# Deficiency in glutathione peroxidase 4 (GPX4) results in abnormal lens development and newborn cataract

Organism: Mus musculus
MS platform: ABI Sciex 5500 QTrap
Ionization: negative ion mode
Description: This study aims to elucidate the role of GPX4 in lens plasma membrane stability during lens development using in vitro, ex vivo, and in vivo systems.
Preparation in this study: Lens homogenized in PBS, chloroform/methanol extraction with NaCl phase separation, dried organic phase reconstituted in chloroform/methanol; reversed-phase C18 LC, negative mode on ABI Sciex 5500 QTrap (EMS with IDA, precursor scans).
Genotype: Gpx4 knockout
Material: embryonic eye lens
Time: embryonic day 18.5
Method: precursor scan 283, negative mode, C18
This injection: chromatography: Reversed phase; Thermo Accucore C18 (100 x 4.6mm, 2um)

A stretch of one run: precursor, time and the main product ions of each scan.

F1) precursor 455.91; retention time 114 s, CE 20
456.06 [100%]
283.09 [66%]
312.05 [31%]
376.06 [31%]
104.01 [29%]
331.98 [25%]
307.99 [19%]
153.10 [19%]
371.95 [17%]
435.90 [17%]

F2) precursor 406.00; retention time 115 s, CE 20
406.03 [100%]
385.92 [19%]
365.98 [13%]
302.02 [11%]
325.96 [9%]
233.04 [8%]
360.18 [8%]
172.08 [8%]
333.99 [8%]
345.94 [7%]

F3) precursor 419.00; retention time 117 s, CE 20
418.98 [100%]
378.98 [41%]
358.97 [28%]
314.98 [22%]
319.01 [22%]
339.02 [21%]
200.13 [21%]
398.90 [20%]
295.04 [15%]
298.96 [12%]

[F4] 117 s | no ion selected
456.04 [100%]
447.60 [71%]
644.00 [47%]
498.71 [18%]

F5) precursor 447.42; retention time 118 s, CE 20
447.06 [100%]
447.66 [6%]
148.97 [1%]
366.94 [1%]
406.85 [1%]

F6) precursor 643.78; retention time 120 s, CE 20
643.89 [100%]
455.90 [68%]
563.88 [52%]
386.99 [44%]
479.90 [42%]
419.91 [41%]
305.05 [39%]
603.88 [38%]
406.00 [36%]
395.97 [34%]

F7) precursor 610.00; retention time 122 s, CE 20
609.90 [100%]
332.99 [64%]
326.01 [34%]
172.18 [32%]
591.95 [28%]
529.93 [26%]
311.96 [25%]
425.94 [23%]
292.95 [22%]
313.07 [22%]

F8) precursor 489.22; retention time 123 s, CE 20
488.90 [100%]
428.92 [40%]
448.93 [34%]
468.87 [32%]
305.03 [32%]
325.00 [18%]
320.96 [15%]
389.00 [15%]
363.01 [15%]
316.15 [14%]

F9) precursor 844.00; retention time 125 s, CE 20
844.00 [100%]
485.94 [75%]
600.03 [74%]
390.94 [49%]
424.93 [44%]
623.98 [44%]
639.87 [44%]
535.86 [42%]
550.92 [42%]
719.84 [42%]

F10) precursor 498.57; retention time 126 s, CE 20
498.92 [100%]
478.92 [42%]
335.01 [30%]
374.97 [28%]
325.17 [27%]
354.96 [27%]
458.90 [26%]
315.00 [24%]
418.95 [20%]
434.90 [20%]

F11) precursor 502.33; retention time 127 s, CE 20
402.95 [100%]
502.24 [94%]
501.95 [86%]
339.02 [73%]
329.14 [63%]
358.95 [63%]
462.95 [61%]
214.18 [47%]
328.18 [45%]
331.04 [45%]

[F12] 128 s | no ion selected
662.71 [100%]

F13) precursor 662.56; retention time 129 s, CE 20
283.10 [100%]
489.18 [56%]
662.27 [35%]
474.24 [26%]
475.25 [19%]
662.89 [16%]
317.10 [8%]
622.84 [8%]
642.90 [7%]
542.96 [7%]

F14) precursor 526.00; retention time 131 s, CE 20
329.23 [100%]
526.18 [93%]
285.26 [86%]
241.20 [52%]
353.12 [34%]
311.13 [31%]
480.16 [31%]
231.22 [24%]
241.53 [23%]
153.03 [22%]

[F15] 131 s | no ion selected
489.15 [100%]
480.36 [35%]
419.22 [3%]

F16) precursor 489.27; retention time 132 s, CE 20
283.10 [100%]
489.19 [21%]
283.65 [4%]

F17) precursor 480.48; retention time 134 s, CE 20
283.26 [100%]
255.27 [25%]
480.22 [18%]

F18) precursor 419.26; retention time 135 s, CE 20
419.00 [100%]
283.26 [42%]
200.16 [33%]
378.91 [28%]
172.10 [27%]
373.17 [25%]
338.95 [19%]
358.94 [19%]
318.97 [18%]
398.97 [18%]

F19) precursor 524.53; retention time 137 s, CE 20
153.02 [100%]
504.90 [51%]
341.00 [50%]
464.20 [48%]
255.23 [44%]
464.89 [44%]
524.23 [38%]
484.90 [36%]
380.97 [35%]
360.95 [34%]

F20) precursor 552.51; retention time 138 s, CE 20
283.25 [100%]
164.86 [52%]
492.24 [30%]
267.20 [26%]
552.21 [25%]
532.90 [23%]
388.95 [21%]
432.98 [20%]
446.99 [19%]
492.90 [19%]

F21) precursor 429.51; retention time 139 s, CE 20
277.22 [100%]
368.96 [73%]
304.10 [68%]
317.22 [68%]
349.07 [68%]
390.01 [56%]
193.04 [47%]
147.01 [45%]
383.19 [45%]
160.80 [36%]

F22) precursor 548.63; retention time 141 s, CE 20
160.84 [100%]
548.88 [42%]
344.98 [18%]
508.90 [16%]
441.05 [14%]
528.89 [14%]
365.00 [13%]
502.76 [13%]
402.94 [13%]
424.89 [12%]

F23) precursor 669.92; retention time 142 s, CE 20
333.02 [100%]
669.85 [57%]
312.98 [43%]
384.88 [39%]
363.12 [36%]
402.95 [36%]
305.80 [34%]
305.03 [32%]
401.93 [32%]
504.77 [27%]

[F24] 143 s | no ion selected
489.81 [100%]
480.11 [90%]
419.88 [33%]

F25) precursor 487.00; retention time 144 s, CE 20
486.94 [100%]
487.18 [95%]
322.96 [61%]
343.04 [45%]
466.91 [33%]
302.97 [32%]
362.95 [30%]
386.87 [23%]
313.13 [22%]
426.90 [20%]

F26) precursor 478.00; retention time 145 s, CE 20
281.24 [100%]
478.16 [19%]
253.23 [7%]
220.96 [5%]
457.91 [5%]

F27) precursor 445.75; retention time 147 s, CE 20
445.94 [100%]
171.02 [77%]
209.04 [59%]
168.99 [45%]
231.29 [28%]
212.99 [27%]
172.23 [25%]
386.00 [24%]
327.96 [23%]
365.98 [20%]

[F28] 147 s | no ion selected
480.24 [100%]
489.36 [16%]
418.00 [10%]
509.00 [3%]

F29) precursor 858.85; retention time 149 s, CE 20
858.84 [100%]
528.90 [68%]
387.91 [50%]
351.00 [45%]
329.15 [43%]
391.08 [43%]
478.01 [43%]
549.04 [39%]
354.91 [36%]
510.85 [36%]

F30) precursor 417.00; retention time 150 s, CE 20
416.93 [100%]
396.96 [30%]
356.95 [22%]
376.94 [18%]
272.99 [17%]
313.01 [16%]
317.01 [11%]
333.03 [11%]
336.98 [8%]
348.96 [7%]

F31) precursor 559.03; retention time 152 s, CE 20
558.91 [100%]
354.99 [33%]
374.96 [33%]
414.94 [27%]
331.01 [24%]
538.89 [24%]
366.95 [21%]
394.93 [21%]
498.91 [20%]
368.95 [19%]

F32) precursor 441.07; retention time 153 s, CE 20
440.96 [100%]
316.97 [49%]
400.97 [27%]
337.02 [26%]
420.95 [24%]
380.93 [17%]
360.95 [16%]
314.92 [10%]
340.95 [10%]
395.18 [9%]

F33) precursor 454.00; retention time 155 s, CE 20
453.94 [100%]
417.93 [48%]
237.15 [31%]
393.95 [23%]
434.00 [20%]
235.12 [20%]
239.10 [18%]
302.09 [12%]
195.28 [12%]
329.97 [11%]

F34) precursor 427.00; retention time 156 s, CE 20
426.92 [100%]
406.94 [30%]
386.96 [28%]
346.98 [19%]
342.93 [18%]
318.97 [14%]
362.90 [13%]
366.91 [13%]
341.00 [10%]
307.01 [10%]

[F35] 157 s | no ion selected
480.24 [100%]
420.60 [87%]
489.84 [65%]
587.24 [23%]

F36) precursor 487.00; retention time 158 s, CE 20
322.98 [100%]
486.93 [82%]
342.96 [65%]
303.01 [48%]
362.99 [47%]
466.91 [39%]
487.19 [36%]
446.90 [35%]
313.09 [27%]
426.94 [27%]

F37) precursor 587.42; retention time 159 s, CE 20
422.93 [100%]
363.08 [98%]
566.90 [78%]
462.94 [76%]
423.80 [66%]
526.98 [63%]
587.09 [63%]
353.04 [51%]
446.89 [51%]
417.02 [44%]

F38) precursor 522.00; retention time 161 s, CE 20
521.91 [100%]
501.91 [37%]
377.96 [34%]
441.90 [29%]
461.96 [29%]
481.98 [25%]
311.89 [22%]
397.95 [21%]
314.01 [17%]
152.95 [16%]

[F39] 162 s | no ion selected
480.86 [100%]

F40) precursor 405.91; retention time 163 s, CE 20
405.97 [100%]
366.05 [43%]
172.10 [26%]
173.02 [24%]
385.90 [23%]
123.00 [21%]
233.07 [14%]
302.10 [14%]
345.96 [13%]
347.05 [13%]

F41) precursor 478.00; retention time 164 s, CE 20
281.24 [100%]
221.01 [43%]
477.93 [40%]
305.08 [14%]
417.92 [14%]
459.75 [13%]
457.90 [12%]
253.20 [11%]
413.91 [9%]
478.20 [9%]

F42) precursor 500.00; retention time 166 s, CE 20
243.00 [100%]
500.01 [69%]
355.99 [28%]
459.88 [22%]
439.93 [21%]
479.90 [19%]
375.93 [18%]
262.96 [15%]
312.09 [15%]
399.98 [14%]

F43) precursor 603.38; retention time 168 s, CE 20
399.01 [100%]
418.90 [97%]
401.01 [90%]
542.96 [87%]
582.92 [86%]
410.93 [83%]
339.02 [70%]
482.94 [67%]
458.87 [61%]
562.86 [61%]

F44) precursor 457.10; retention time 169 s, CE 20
456.95 [100%]
353.08 [48%]
396.92 [33%]
416.96 [29%]
436.89 [27%]
376.95 [22%]
332.96 [20%]
369.05 [17%]
307.03 [16%]
393.06 [13%]

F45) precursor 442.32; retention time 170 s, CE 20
352.80 [100%]
441.98 [95%]
162.99 [45%]
381.97 [35%]
185.05 [20%]
317.94 [20%]
187.05 [19%]
164.97 [18%]
223.05 [18%]
207.00 [15%]

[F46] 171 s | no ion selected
480.33 [100%]

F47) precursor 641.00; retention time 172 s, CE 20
640.91 [100%]
620.90 [59%]
540.86 [28%]
438.92 [23%]
516.89 [22%]
476.93 [21%]
580.90 [21%]
381.06 [19%]
600.92 [19%]
336.98 [18%]

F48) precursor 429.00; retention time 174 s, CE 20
428.92 [100%]
368.97 [33%]
388.94 [29%]
408.95 [26%]
348.98 [22%]
329.03 [18%]
307.00 [17%]
304.99 [15%]
324.98 [12%]
309.01 [11%]

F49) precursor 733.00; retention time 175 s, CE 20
732.91 [100%]
548.94 [39%]
712.99 [34%]
435.94 [32%]
323.00 [31%]
460.87 [31%]
416.89 [29%]
504.88 [29%]
488.92 [29%]
528.95 [29%]

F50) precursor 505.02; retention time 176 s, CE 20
504.89 [100%]
360.93 [46%]
340.99 [44%]
484.96 [33%]
380.97 [24%]
320.98 [22%]
445.10 [19%]
424.90 [15%]
312.98 [15%]
376.95 [14%]

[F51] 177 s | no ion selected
432.50 [100%]
514.86 [67%]
497.88 [33%]
480.85 [28%]
413.50 [11%]

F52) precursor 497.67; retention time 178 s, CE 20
497.90 [100%]
325.95 [47%]
413.84 [44%]
497.32 [41%]
438.05 [36%]
477.93 [36%]
417.96 [34%]
454.02 [31%]
234.01 [30%]
219.11 [28%]

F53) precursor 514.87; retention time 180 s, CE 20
514.92 [100%]
351.00 [54%]
370.97 [50%]
474.97 [45%]
303.00 [31%]
494.91 [27%]
390.95 [26%]
330.95 [24%]
434.92 [24%]
323.04 [24%]

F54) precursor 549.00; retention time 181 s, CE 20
548.86 [100%]
508.90 [61%]
404.97 [55%]
375.06 [46%]
488.89 [46%]
388.96 [42%]
385.00 [40%]
299.58 [39%]
342.98 [37%]
424.85 [37%]

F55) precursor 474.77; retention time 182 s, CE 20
474.95 [100%]
454.90 [36%]
414.92 [29%]
434.91 [27%]
311.02 [21%]
331.03 [17%]
394.94 [16%]
456.91 [16%]
374.93 [13%]
214.14 [11%]

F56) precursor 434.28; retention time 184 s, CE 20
312.30 [100%]
215.19 [75%]
434.00 [71%]
214.19 [46%]
119.20 [42%]
172.10 [40%]
173.11 [38%]
373.92 [14%]
139.06 [12%]
314.01 [12%]

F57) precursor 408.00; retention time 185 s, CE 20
407.97 [100%]
367.96 [27%]
293.93 [26%]
388.02 [17%]
311.91 [14%]
274.89 [14%]
347.99 [12%]
389.93 [12%]
361.97 [10%]
316.21 [8%]

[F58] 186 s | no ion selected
451.57 [100%]
600.57 [100%]

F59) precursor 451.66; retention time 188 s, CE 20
451.94 [100%]
307.96 [25%]
431.97 [25%]
391.95 [21%]
352.82 [20%]
347.99 [17%]
306.96 [15%]
412.01 [15%]
227.21 [14%]
255.16 [13%]

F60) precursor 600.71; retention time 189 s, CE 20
600.89 [100%]
436.93 [48%]
580.95 [39%]
416.91 [34%]
396.92 [34%]
352.99 [30%]
520.93 [24%]
460.99 [21%]
560.94 [20%]
500.89 [20%]
